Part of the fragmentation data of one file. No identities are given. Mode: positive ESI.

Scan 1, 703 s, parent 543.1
strong (>30%): 381.1

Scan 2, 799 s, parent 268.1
strong (>30%): 136.0

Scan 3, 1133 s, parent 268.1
strong (>30%): 136.0

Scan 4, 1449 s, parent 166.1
strong (>30%): 119.9
medium (5-30%): 149.0

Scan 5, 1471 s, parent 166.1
strong (>30%): 120.0
medium (5-30%): 148.9

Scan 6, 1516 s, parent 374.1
strong (>30%): 198.0
medium (5-30%): 123.9 180.1

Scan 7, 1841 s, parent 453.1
strong (>30%): 291.0 301.1
medium (5-30%): 139.0 273.0 283.1 417.0 435.1
weak (<5%): 315.0 333.0 357.2

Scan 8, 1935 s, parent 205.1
strong (>30%): 188.0

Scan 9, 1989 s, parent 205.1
strong (>30%): 188.0

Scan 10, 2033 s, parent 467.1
strong (>30%): 305.2
medium (5-30%): 449.1
weak (<5%): 287.1

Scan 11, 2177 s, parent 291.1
strong (>30%): 122.9 138.9 165.0
medium (5-30%): 147.0 150.9 273.0

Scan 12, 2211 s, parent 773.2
strong (>30%): 319.1 465.1 627.0
medium (5-30%): 481.1 611.1

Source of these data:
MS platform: LTQ-FT
